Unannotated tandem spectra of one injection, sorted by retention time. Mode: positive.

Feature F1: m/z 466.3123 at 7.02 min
mass: [294.315,295.317,312.327,392.289,313.323,155.009,448.321,98.984,463.304,296.324,415.199,449.310,378.110,313.191]
int: [1.00,0.20,0.19,0.10,0.08,0.06,0.05,0.05,0.04,0.04,0.04,0.04,0.04,0.04]

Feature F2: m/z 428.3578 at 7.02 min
mass: [294.229,170.106,171.114,370.305,144.103,153.127,369.300,145.107,137.135,119.083,251.178,267.143,97.103,147.115]
int: [1.00,0.95,0.94,0.72,0.71,0.68,0.68,0.66,0.61,0.60,0.59,0.59,0.59,0.59]

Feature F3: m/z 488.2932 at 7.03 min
mass: [445.266,176.993,184.072,446.270,447.271,427.256,417.233,390.740,350.902,304.945,421.321,97.026,346.228,104.104]
int: [1.00,0.48,0.41,0.37,0.35,0.29,0.24,0.24,0.23,0.22,0.21,0.21,0.20,0.19]

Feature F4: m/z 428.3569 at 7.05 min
mass: [175.110,311.299,109.107,186.139,105.073,171.117,214.963,223.955,285.927,199.105,239.140,269.189,318.997,111.042]
int: [1.00,0.81,0.76,0.75,0.73,0.71,0.71,0.71,0.71,0.70,0.70,0.70,0.70,0.68]

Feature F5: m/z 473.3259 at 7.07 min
mass: [119.089,200.954,363.289,201.073,325.211,234.908,303.212,357.166,171.116,286.156,199.108,288.089,261.081,333.678]
int: [1.00,0.67,0.61,0.59,0.59,0.58,0.56,0.56,0.55,0.55,0.54,0.54,0.53,0.52]

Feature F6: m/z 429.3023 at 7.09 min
mass: [159.082,330.154,136.929,198.137,144.101,169.105,175.107,183.035,159.119,217.183,406.160,201.129,265.077,373.176]
int: [1.00,0.65,0.58,0.56,0.55,0.51,0.50,0.49,0.48,0.48,0.45,0.44,0.44,0.44]

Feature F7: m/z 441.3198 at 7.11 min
mass: [171.114,155.085,157.101,183.116,145.101,209.131,143.086,211.147,107.087,131.086,363.258,251.180,215.142,225.164]
int: [1.00,0.97,0.91,0.86,0.85,0.77,0.74,0.65,0.63,0.61,0.61,0.57,0.54,0.51]

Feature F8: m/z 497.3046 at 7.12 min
mass: [437.265,438.269,421.242,184.073,285.110,425.033,187.142,188.151,137.135,367.214,177.008,121.063,326.213,309.090]
int: [1.00,0.41,0.25,0.16,0.15,0.13,0.13,0.13,0.13,0.13,0.12,0.12,0.12,0.12]

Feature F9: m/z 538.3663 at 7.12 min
mass: [437.265,184.072,104.106,438.267,285.143,355.316,299.164,520.382,185.073,382.242,409.275,163.070,439.259,168.991]
int: [1.00,0.45,0.34,0.33,0.11,0.08,0.07,0.07,0.07,0.07,0.07,0.07,0.06,0.05]

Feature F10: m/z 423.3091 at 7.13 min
mass: [363.267,157.101,364.271,365.273,249.162,155.084,225.160,202.175,210.132,129.070,321.152,149.132,185.125,215.182]
int: [1.00,0.74,0.27,0.15,0.13,0.13,0.11,0.10,0.10,0.09,0.08,0.08,0.08,0.08]

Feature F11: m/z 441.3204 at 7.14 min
mass: [183.114,211.148,159.117,197.132,209.130,157.101,121.101,363.267,171.112,169.101,253.196,251.177,225.165,239.179]
int: [1.00,0.96,0.88,0.81,0.67,0.63,0.53,0.53,0.51,0.49,0.48,0.47,0.47,0.47]

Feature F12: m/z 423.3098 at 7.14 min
mass: [363.268,157.101,364.271,195.121,159.118,104.106,365.271,197.137,175.104,160.128,177.125,198.139,52.023,210.137]
int: [1.00,0.39,0.24,0.24,0.19,0.18,0.16,0.14,0.14,0.13,0.13,0.13,0.12,0.11]

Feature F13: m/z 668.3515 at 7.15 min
mass: [483.368,484.368,184.073,230.098,143.070,666.421,199.096,217.110,485.375,155.015,125.059,342.300,341.299,384.111]
int: [1.00,0.34,0.21,0.11,0.11,0.11,0.09,0.07,0.06,0.06,0.05,0.05,0.05,0.04]

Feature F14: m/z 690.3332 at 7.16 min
mass: [208.000,505.351,184.073,506.356,629.343,603.325,507.365,554.357,483.364,370.333,604.321,688.417,261.886,319.035]
int: [1.00,0.75,0.42,0.30,0.26,0.23,0.15,0.12,0.12,0.11,0.11,0.11,0.11,0.11]

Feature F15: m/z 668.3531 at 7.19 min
mass: [483.368,184.074,484.368,666.432,185.076,143.071,267.267,341.305,217.109,260.044,665.485,609.320,665.453,482.361]
int: [1.00,0.88,0.32,0.20,0.14,0.12,0.10,0.08,0.07,0.06,0.06,0.06,0.06,0.05]

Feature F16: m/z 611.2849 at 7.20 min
mass: [184.072,143.063,185.073,397.754,130.999,205.168,504.702,126.091,147.097,245.116,392.220,189.129,335.134,392.851]
int: [1.00,0.17,0.17,0.16,0.16,0.15,0.15,0.15,0.14,0.14,0.13,0.13,0.13,0.13]

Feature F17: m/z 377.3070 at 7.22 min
mass: [157.100,171.123,159.116,158.104,142.078,213.152,112.993,237.162,251.180,106.075,183.112,105.071,136.937,135.119]
int: [1.00,0.17,0.17,0.14,0.12,0.10,0.10,0.10,0.10,0.09,0.09,0.08,0.08,0.08]

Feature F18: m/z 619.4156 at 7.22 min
mass: [184.072,617.383,220.123,286.099,551.799,602.418,326.300,383.266,405.812,143.089,166.062,506.340,283.171,481.232]
int: [1.00,0.34,0.19,0.19,0.18,0.18,0.17,0.17,0.16,0.16,0.15,0.15,0.14,0.14]

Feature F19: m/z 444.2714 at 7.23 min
mass: [252.134,125.001,253.147,198.088,185.086,333.167,125.103,330.809,210.982,133.103,184.077,144.055,363.316,163.070]
int: [1.00,0.36,0.32,0.32,0.29,0.27,0.26,0.26,0.22,0.22,0.21,0.21,0.21,0.21]

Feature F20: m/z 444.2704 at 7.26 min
mass: [253.142,252.143,105.071,236.042,193.097,257.205,148.031,175.116,225.163,266.006,371.177,254.135,292.215,333.168]
int: [1.00,0.86,0.57,0.43,0.40,0.40,0.39,0.39,0.39,0.39,0.37,0.37,0.37,0.36]

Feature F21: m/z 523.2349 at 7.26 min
mass: [184.073,123.046,481.337,104.107,386.238,148.106,307.079,386.128,230.045,323.120,125.003,472.359,479.327,350.094]
int: [1.00,0.91,0.88,0.80,0.54,0.47,0.47,0.47,0.46,0.46,0.44,0.44,0.44,0.43]

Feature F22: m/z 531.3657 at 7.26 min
mass: [339.286,459.252,493.243,428.723,487.278,125.014,186.142,445.297,251.186,363.051,370.333,179.139,302.240,105.071]
int: [1.00,0.90,0.74,0.73,0.68,0.65,0.63,0.63,0.60,0.59,0.59,0.58,0.57,0.56]

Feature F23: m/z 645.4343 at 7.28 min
mass: [184.074,104.106,132.103,376.321,522.533,466.392,302.247,364.217,137.999,253.168,363.248,381.213,643.390,134.101]
int: [1.00,0.47,0.38,0.25,0.21,0.21,0.19,0.19,0.19,0.17,0.17,0.17,0.16,0.16]

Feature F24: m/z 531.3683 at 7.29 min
mass: [459.252,473.300,460.264,340.288,137.065,384.972,251.111,267.267,185.010,138.139,320.906,221.085,301.283,252.134]
int: [1.00,0.93,0.90,0.74,0.64,0.62,0.55,0.55,0.55,0.54,0.53,0.49,0.49,0.48]

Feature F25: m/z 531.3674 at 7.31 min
mass: [339.288,473.298,459.246,340.289,104.108,194.999,529.347,341.302,98.984,529.403,138.033,177.088,328.887,494.257]
int: [1.00,0.86,0.60,0.56,0.47,0.41,0.40,0.36,0.35,0.34,0.33,0.33,0.33,0.33]

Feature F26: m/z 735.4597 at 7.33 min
mass: [453.367,420.215,718.403,475.331,186.080,445.222,164.929,283.018,532.391,716.473,161.132,551.388,455.306,459.294]
int: [1.00,0.89,0.89,0.87,0.84,0.84,0.80,0.78,0.78,0.78,0.74,0.74,0.72,0.72]

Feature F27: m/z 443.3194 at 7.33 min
mass: [161.130,257.183,122.099,257.068,333.127,145.106,331.111,157.101,252.197,341.163,253.141,248.141,119.081,220.943]
int: [1.00,0.66,0.61,0.61,0.60,0.58,0.58,0.57,0.57,0.57,0.56,0.54,0.53,0.51]

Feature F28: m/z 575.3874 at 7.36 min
mass: [573.358,220.946,255.046,127.027,515.825,158.965,387.197,332.191,432.754,356.111,259.089,318.230,331.212,318.206]
int: [1.00,0.35,0.32,0.32,0.31,0.31,0.31,0.29,0.29,0.28,0.27,0.27,0.27,0.26]

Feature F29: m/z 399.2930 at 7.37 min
mass: [130.085,210.970,243.055,240.175,139.071,217.116,197.136,397.359,121.067,167.002,206.053,145.099,189.050,339.297]
int: [1.00,0.83,0.83,0.80,0.74,0.74,0.72,0.72,0.71,0.70,0.70,0.67,0.67,0.67]

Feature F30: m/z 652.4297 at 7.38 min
mass: [184.073,649.449,467.366,650.433,652.432,226.949,216.156,468.377,375.193,341.312,402.671,522.335,614.320,291.127]
int: [1.00,0.22,0.14,0.13,0.13,0.12,0.12,0.11,0.10,0.09,0.09,0.09,0.09,0.09]

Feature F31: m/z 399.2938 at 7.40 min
mass: [166.062,133.103,109.101,171.123,184.075,397.342,124.999,223.104,330.209,273.211,131.006,285.141,103.057,128.835]
int: [1.00,0.55,0.54,0.51,0.51,0.50,0.46,0.46,0.46,0.45,0.44,0.44,0.41,0.41]

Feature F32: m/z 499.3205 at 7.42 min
mass: [439.280,440.284,373.248,372.254,226.951,183.048,409.270,383.258,101.024,328.200,356.268,311.165,385.095,497.353]
int: [1.00,0.32,0.23,0.23,0.20,0.19,0.18,0.17,0.16,0.15,0.15,0.15,0.15,0.15]

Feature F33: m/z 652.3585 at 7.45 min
mass: [467.372,468.377,184.073,469.388,214.103,127.075,408.337,341.300,201.116,553.713,525.391,124.048,469.340,153.167]
int: [1.00,0.48,0.34,0.19,0.19,0.14,0.12,0.12,0.11,0.10,0.09,0.09,0.09,0.09]

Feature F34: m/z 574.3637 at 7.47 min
mass: [515.309,104.106,516.308,184.075,146.982,370.330,517.315,176.992,369.338,145.101,305.225,372.901,378.310,432.698]
int: [1.00,0.44,0.30,0.29,0.22,0.21,0.16,0.14,0.12,0.12,0.11,0.11,0.11,0.11]

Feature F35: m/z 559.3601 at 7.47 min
mass: [288.916,279.249,466.901,447.350,113.060,225.069,273.068,95.089,124.037,520.384,534.254,542.269,426.280,189.129]
int: [1.00,0.97,0.84,0.80,0.72,0.71,0.71,0.70,0.69,0.69,0.68,0.68,0.63,0.62]

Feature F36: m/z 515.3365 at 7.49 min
mass: [179.063,429.335,231.940,390.184,175.072,449.226,97.028,355.152,158.959,266.079,347.142,513.262,245.234,191.027]
int: [1.00,0.94,0.90,0.87,0.84,0.84,0.82,0.82,0.79,0.78,0.78,0.78,0.75,0.73]

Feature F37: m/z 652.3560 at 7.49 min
mass: [467.372,184.072,468.378,469.377,347.193,468.446,471.365,510.368,650.447,127.073,216.158,650.481,133.098,151.148]
int: [1.00,0.98,0.51,0.25,0.19,0.18,0.16,0.16,0.16,0.15,0.14,0.14,0.13,0.13]

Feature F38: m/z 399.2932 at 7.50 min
mass: [250.079,342.180,119.085,95.085,189.162,211.079,125.000,149.056,197.130,105.070,147.078,261.081,341.187,286.068]
int: [1.00,0.99,0.97,0.90,0.87,0.83,0.79,0.77,0.77,0.70,0.70,0.70,0.70,0.69]

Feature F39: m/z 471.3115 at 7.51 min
mass: [184.068,438.244,255.182,186.063,405.279,345.206,158.957,97.069,303.151,163.017,369.258,125.005,257.151,299.113]
int: [1.00,0.86,0.80,0.77,0.74,0.73,0.71,0.66,0.66,0.64,0.64,0.58,0.58,0.58]

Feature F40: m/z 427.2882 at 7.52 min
mass: [105.071,125.001,365.215,299.220,107.086,153.098,196.126,393.302,147.127,371.161,229.209,317.143,193.124,194.926]
int: [1.00,0.97,0.80,0.76,0.69,0.69,0.62,0.62,0.56,0.56,0.55,0.55,0.54,0.54]

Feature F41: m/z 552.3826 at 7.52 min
mass: [184.073,369.334,155.011,104.106,209.130,534.395,275.171,405.243,171.114,203.104,295.113,347.202,423.194,173.022]
int: [1.00,0.71,0.35,0.32,0.23,0.21,0.21,0.20,0.19,0.19,0.19,0.19,0.19,0.18]

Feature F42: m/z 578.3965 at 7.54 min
mass: [184.072,311.247,185.125,109.105,104.106,406.229,186.074,465.077,575.357,462.262,576.318,255.059,96.058,223.211]
int: [1.00,0.20,0.19,0.16,0.15,0.15,0.15,0.15,0.15,0.15,0.15,0.14,0.14,0.14]

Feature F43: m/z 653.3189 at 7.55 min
mass: [468.367,575.314,594.335,636.334,184.075,532.309,214.136,593.311,216.167,467.377,200.952,223.116,204.115,491.315]
int: [1.00,0.84,0.75,0.59,0.55,0.55,0.52,0.50,0.41,0.41,0.40,0.40,0.38,0.38]

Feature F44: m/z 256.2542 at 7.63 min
mass: [102.092,116.106,115.133,95.083,139.118,173.913,131.003,100.076,107.089,121.100,166.997,158.155,97.098,214.214]
int: [1.00,0.67,0.34,0.33,0.33,0.32,0.32,0.31,0.31,0.31,0.31,0.29,0.29,0.28]

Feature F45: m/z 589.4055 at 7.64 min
mass: [451.300,445.287,320.053,311.246,441.256,204.123,378.353,124.015,188.085,333.284,280.085,526.409,179.039,411.362]
int: [1.00,0.99,0.94,0.83,0.79,0.78,0.78,0.76,0.74,0.74,0.73,0.73,0.72,0.69]

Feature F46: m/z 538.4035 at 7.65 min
mass: [104.107,184.072,105.110,84.921,102.061,481.214,185.079,98.986,200.949,254.026,370.157,158.962,301.928,475.343]
int: [1.00,0.46,0.15,0.11,0.11,0.10,0.09,0.09,0.08,0.08,0.08,0.07,0.07,0.07]

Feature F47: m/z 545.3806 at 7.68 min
mass: [151.114,402.112,107.967,381.080,331.164,120.962,206.053,354.089,131.090,378.326,155.039,315.145,355.858,474.337]
int: [1.00,0.97,0.86,0.86,0.77,0.75,0.75,0.75,0.73,0.73,0.71,0.70,0.68,0.68]

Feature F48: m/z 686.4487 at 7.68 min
mass: [184.073,378.327,185.078,162.050,245.160,232.126,639.307,684.261,189.162,273.052,534.380,620.487,684.407,503.367]
int: [1.00,0.12,0.08,0.07,0.07,0.07,0.07,0.07,0.06,0.06,0.06,0.06,0.06,0.06]

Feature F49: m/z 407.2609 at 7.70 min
mass: [295.150,169.050,281.161,209.000,125.061,149.100,227.132,209.135,117.067,127.047,391.287,104.104,123.077,389.180]
int: [1.00,0.56,0.39,0.38,0.35,0.34,0.34,0.33,0.32,0.32,0.31,0.30,0.30,0.30]

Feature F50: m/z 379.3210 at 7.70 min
mass: [157.101,159.116,158.102,155.086,144.092,160.117,323.271,109.101,110.975,147.119,133.100,95.085,117.069,212.148]
int: [1.00,0.80,0.39,0.36,0.29,0.28,0.20,0.19,0.19,0.19,0.18,0.17,0.17,0.17]

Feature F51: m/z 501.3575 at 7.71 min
mass: [358.405,158.962,330.198,320.235,184.078,315.106,357.294,245.082,227.048,351.181,354.332,333.173,481.188,258.934]
int: [1.00,0.96,0.90,0.82,0.79,0.79,0.78,0.77,0.74,0.70,0.68,0.63,0.63,0.60]

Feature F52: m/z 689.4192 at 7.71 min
mass: [184.072,505.380,420.303,483.894,185.080,119.083,378.305,421.267,538.154,362.929,120.964,137.097,270.274,150.028]
int: [1.00,0.54,0.19,0.19,0.18,0.18,0.17,0.17,0.17,0.17,0.16,0.16,0.16,0.16]

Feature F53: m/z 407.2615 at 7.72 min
mass: [295.149,281.170,161.137,123.114,184.072,175.146,137.132,108.095,202.141,224.912,277.192,313.212,347.191,255.227]
int: [1.00,0.67,0.64,0.63,0.38,0.36,0.33,0.32,0.32,0.32,0.31,0.29,0.29,0.29]

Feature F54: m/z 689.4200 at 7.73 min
mass: [184.075,505.385,234.144,276.248,505.423,325.039,217.119,356.270,161.095,231.998,366.128,288.930,155.014,221.119]
int: [1.00,0.28,0.23,0.22,0.22,0.20,0.19,0.19,0.18,0.18,0.18,0.18,0.18,0.18]

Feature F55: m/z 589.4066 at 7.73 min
mass: [435.278,140.077,376.281,421.156,482.446,169.048,146.982,383.352,291.089,437.198,257.166,263.127,323.097,411.234]
int: [1.00,0.93,0.90,0.90,0.89,0.86,0.83,0.83,0.80,0.80,0.79,0.79,0.79,0.79]

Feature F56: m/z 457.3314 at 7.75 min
mass: [97.063,295.196,331.212,367.962,366.242,180.957,206.058,428.326,279.040,282.010,102.065,259.040,248.154,415.223]
int: [1.00,0.86,0.83,0.57,0.55,0.53,0.53,0.52,0.51,0.49,0.48,0.48,0.47,0.47]

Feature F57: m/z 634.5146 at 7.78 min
mass: [304.260,353.268,352.232,184.076,351.226,265.084,293.093,354.265,350.254,350.898,477.806,161.061,355.329,355.283]
int: [1.00,0.89,0.70,0.50,0.47,0.30,0.27,0.26,0.24,0.22,0.22,0.21,0.21,0.20]

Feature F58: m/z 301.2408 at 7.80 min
mass: [179.129,173.088,216.050,136.118,237.147,161.119,188.125,153.125,240.234,170.119,179.213,277.116,149.128,110.101]
int: [1.00,0.39,0.38,0.32,0.31,0.29,0.29,0.28,0.26,0.25,0.25,0.25,0.24,0.23]

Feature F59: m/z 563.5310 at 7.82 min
mass: [282.277,265.253,247.242,184.072,104.108,125.097,128.108,198.181,283.282,136.118,135.117,266.252,112.121,123.116]
int: [1.00,0.58,0.54,0.31,0.26,0.25,0.23,0.22,0.21,0.20,0.20,0.17,0.16,0.14]

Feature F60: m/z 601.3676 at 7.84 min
mass: [304.259,318.177,355.079,401.203,184.072,319.872,330.911,287.124,244.143,436.205,169.997,179.994,359.189,104.106]
int: [1.00,0.93,0.89,0.89,0.85,0.82,0.82,0.79,0.78,0.76,0.75,0.75,0.75,0.72]

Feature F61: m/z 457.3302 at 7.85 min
mass: [184.071,270.170,373.250,131.083,259.214,217.122,220.931,234.936,360.137,133.105,137.095,147.115,375.190,195.068]
int: [1.00,0.60,0.56,0.50,0.47,0.44,0.43,0.43,0.42,0.40,0.40,0.39,0.39,0.38]

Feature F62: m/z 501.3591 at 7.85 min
mass: [463.302,275.072,397.163,197.047,291.314,305.264,369.139,465.283,391.240,479.187,203.172,462.311,467.294,194.937]
int: [1.00,0.94,0.94,0.90,0.86,0.86,0.86,0.80,0.77,0.77,0.76,0.76,0.76,0.73]

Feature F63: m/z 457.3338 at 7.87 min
mass: [184.079,442.340,127.112,343.205,105.079,253.136,173.072,195.098,283.195,276.924,188.126,273.135,109.065,455.300]
int: [1.00,1.00,0.97,0.96,0.93,0.87,0.85,0.83,0.83,0.82,0.80,0.75,0.73,0.73]

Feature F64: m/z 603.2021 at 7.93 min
mass: [528.209,499.212,325.213,500.220,527.205,543.336,498.202,601.390,326.276,489.198,317.074,297.251,326.225,104.936]
int: [1.00,0.98,0.93,0.75,0.70,0.53,0.52,0.49,0.45,0.45,0.40,0.37,0.37,0.36]

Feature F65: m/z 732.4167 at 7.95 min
mass: [207.998,730.515,547.436,672.442,146.982,209.003,525.450,304.262,645.410,551.401,184.076,178.120,646.404,305.261]
int: [1.00,0.29,0.21,0.19,0.18,0.15,0.15,0.12,0.12,0.12,0.11,0.11,0.10,0.10]

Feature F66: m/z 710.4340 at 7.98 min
mass: [525.450,526.453,184.075,272.185,527.454,341.306,241.175,185.155,421.277,444.194,131.085,149.137,524.819,228.072]
int: [1.00,0.44,0.19,0.18,0.17,0.16,0.15,0.10,0.09,0.09,0.09,0.08,0.08,0.08]

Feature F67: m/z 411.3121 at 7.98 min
mass: [173.096,191.107,229.158,149.132,213.163,136.086,309.217,185.090,366.315,177.162,405.103,163.015,201.169,215.149]
int: [1.00,0.63,0.27,0.23,0.16,0.13,0.13,0.13,0.12,0.12,0.11,0.11,0.11,0.11]

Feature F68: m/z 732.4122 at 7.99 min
mass: [207.996,547.430,184.069,525.465,289.168,433.167,226.952,313.278,548.436,393.207,262.924,449.286,549.435,166.022]
int: [1.00,0.48,0.36,0.25,0.23,0.20,0.19,0.19,0.18,0.17,0.17,0.17,0.17,0.16]

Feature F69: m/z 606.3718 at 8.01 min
mass: [466.757,290.160,452.194,482.334,229.089,404.931,585.395,507.358,319.727,603.415,604.227,158.959,210.136,447.904]
int: [1.00,0.94,0.94,0.93,0.90,0.88,0.87,0.86,0.83,0.83,0.83,0.81,0.81,0.78]

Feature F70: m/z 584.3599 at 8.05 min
mass: [483.372,217.119,549.804,175.146,281.182,81.102,325.233,390.279,516.253,104.130,379.961,158.964,563.382,262.008]
int: [1.00,0.91,0.86,0.74,0.74,0.72,0.72,0.72,0.72,0.71,0.71,0.70,0.70,0.68]

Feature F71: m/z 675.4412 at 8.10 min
mass: [516.470,200.950,517.481,184.079,550.474,226.213,538.271,249.150,399.169,406.335,478.830,518.464,157.151,601.422]
int: [1.00,0.74,0.72,0.69,0.59,0.56,0.55,0.53,0.52,0.52,0.49,0.49,0.48,0.48]

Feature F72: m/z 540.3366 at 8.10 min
mass: [200.953,537.366,188.107,478.356,283.118,258.113,538.287,317.152,535.384,159.123,227.955,123.044,361.282,537.292]
int: [1.00,0.47,0.38,0.37,0.36,0.34,0.34,0.33,0.33,0.32,0.32,0.31,0.31,0.31]

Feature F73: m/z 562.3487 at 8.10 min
mass: [523.779,425.215,339.360,225.262,275.928,284.204,359.257,551.323,270.278,273.155,503.229,221.093,288.923,290.934]
int: [1.00,0.95,0.89,0.88,0.86,0.85,0.85,0.85,0.83,0.83,0.80,0.78,0.78,0.74]

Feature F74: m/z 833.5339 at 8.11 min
mass: [184.071,591.423,239.140,288.937,375.275,158.961,263.196,185.080,383.154,493.243,619.349,635.806,95.082,295.996]
int: [1.00,0.15,0.12,0.11,0.11,0.11,0.09,0.09,0.09,0.09,0.09,0.09,0.09,0.09]

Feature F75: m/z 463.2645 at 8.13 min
mass: [355.225,356.238,461.257,181.161,359.216,213.004,388.113,250.115,397.282,131.044,127.072,237.153,343.146,138.970]
int: [1.00,0.23,0.20,0.18,0.17,0.16,0.16,0.15,0.15,0.15,0.15,0.14,0.14,0.13]

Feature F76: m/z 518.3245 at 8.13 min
mass: [377.221,516.338,310.184,220.940,291.185,325.194,485.722,378.888,445.255,448.338,480.386,308.137,418.303,132.986]
int: [1.00,0.88,0.84,0.83,0.83,0.83,0.79,0.78,0.78,0.78,0.77,0.75,0.75,0.74]

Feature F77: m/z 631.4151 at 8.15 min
mass: [226.950,177.095,288.926,370.252,218.970,243.933,332.196,562.362,565.268,133.066,253.176,354.271,409.290,564.242]
int: [1.00,0.42,0.41,0.35,0.34,0.34,0.34,0.34,0.33,0.32,0.32,0.32,0.32,0.32]

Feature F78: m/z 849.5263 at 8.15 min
mass: [184.072,847.556,213.105,396.163,132.099,832.433,799.468,631.760,375.925,450.268,794.496,302.244,451.359,613.437]
int: [1.00,0.23,0.22,0.20,0.19,0.19,0.18,0.18,0.17,0.17,0.17,0.16,0.16,0.16]

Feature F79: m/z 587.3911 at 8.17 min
mass: [518.848,519.343,281.209,446.275,473.258,242.200,391.051,397.266,165.166,485.354,335.237,537.822,148.940,343.187]
int: [1.00,0.95,0.94,0.89,0.89,0.88,0.88,0.88,0.83,0.82,0.80,0.80,0.75,0.75]

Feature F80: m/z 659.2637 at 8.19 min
mass: [535.492,534.484,184.074,111.099,146.095,356.238,158.964,336.930,211.028,120.971,279.244,559.296,225.256,417.929]
int: [1.00,0.75,0.49,0.44,0.43,0.38,0.37,0.36,0.33,0.33,0.33,0.32,0.31,0.31]

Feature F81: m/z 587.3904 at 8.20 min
mass: [201.141,545.432,122.059,585.430,451.331,526.428,584.904,215.174,115.074,158.964,157.098,490.356,520.287,311.243]
int: [1.00,0.92,0.90,0.86,0.83,0.80,0.80,0.79,0.77,0.77,0.76,0.75,0.68,0.63]

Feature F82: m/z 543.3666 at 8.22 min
mass: [200.952,479.307,416.299,229.044,313.205,474.314,541.306,182.080,229.110,274.139,251.085,522.304,393.329,515.328]
int: [1.00,0.80,0.77,0.71,0.66,0.62,0.59,0.56,0.56,0.56,0.55,0.54,0.50,0.50]

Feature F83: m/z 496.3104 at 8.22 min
mass: [457.328,458.330,463.272,181.016,267.279,395.333,315.912,179.032,205.044,217.196,210.084,458.031,315.230,216.094]
int: [1.00,0.15,0.07,0.06,0.06,0.06,0.06,0.06,0.06,0.06,0.06,0.06,0.05,0.05]

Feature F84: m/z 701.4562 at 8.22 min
mass: [659.296,362.936,226.950,184.072,342.719,280.302,344.128,228.956,561.401,296.078,209.133,200.954,421.300,499.877]
int: [1.00,0.92,0.90,0.70,0.55,0.47,0.45,0.43,0.43,0.42,0.41,0.41,0.41,0.41]

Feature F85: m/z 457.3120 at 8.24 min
mass: [455.336,439.318,119.087,440.310,287.084,221.052,109.101,155.040,90.980,145.102,279.085,369.193,347.218,341.218]
int: [1.00,0.47,0.23,0.19,0.17,0.16,0.16,0.16,0.16,0.15,0.15,0.15,0.14,0.14]

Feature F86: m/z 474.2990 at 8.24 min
mass: [200.947,459.362,471.358,472.362,221.173,435.303,218.112,287.209,250.172,226.950,318.696,451.318,363.165,349.710]
int: [1.00,0.73,0.68,0.62,0.57,0.54,0.50,0.46,0.46,0.43,0.43,0.43,0.43,0.41]

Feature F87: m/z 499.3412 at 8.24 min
mass: [457.332,496.355,158.963,226.948,458.335,440.823,237.138,179.109,252.029,90.974,235.138,321.159,459.336,243.118]
int: [1.00,0.85,0.75,0.41,0.41,0.40,0.38,0.36,0.36,0.32,0.31,0.31,0.30,0.28]

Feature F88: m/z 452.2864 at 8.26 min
mass: [241.970,408.059,331.729,354.152,221.078,435.302,321.222,413.298,450.301,373.171,262.188,413.201,450.775,257.064]
int: [1.00,0.80,0.70,0.69,0.67,0.64,0.63,0.63,0.63,0.62,0.60,0.60,0.58,0.57]

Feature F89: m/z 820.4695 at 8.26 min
mass: [617.475,184.071,618.477,635.483,277.177,818.554,636.486,816.582,802.495,341.306,351.217,619.481,758.515,803.500]
int: [1.00,0.66,0.66,0.43,0.36,0.25,0.24,0.21,0.18,0.16,0.16,0.14,0.14,0.14]

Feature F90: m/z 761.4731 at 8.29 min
mass: [184.071,759.552,589.202,284.035,336.935,333.151,729.423,494.249,629.450,106.074,553.791,356.921,744.448,319.238]
int: [1.00,0.32,0.23,0.23,0.22,0.22,0.21,0.20,0.19,0.19,0.19,0.18,0.18,0.17]

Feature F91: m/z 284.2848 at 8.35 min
mass: [116.108,102.092,159.117,102.994,200.196,214.213,147.114,158.157,222.899,125.094,256.172,134.098,155.051,195.176]
int: [1.00,0.74,0.48,0.45,0.44,0.41,0.39,0.39,0.38,0.37,0.37,0.36,0.34,0.33]

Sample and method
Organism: Acropora yongei
Instrument: maXis
Sample: material: coral tissue extract; method: C18 UPLC, positive ESI, maXis Q-TOF; extract: 70% methanol
Dataset: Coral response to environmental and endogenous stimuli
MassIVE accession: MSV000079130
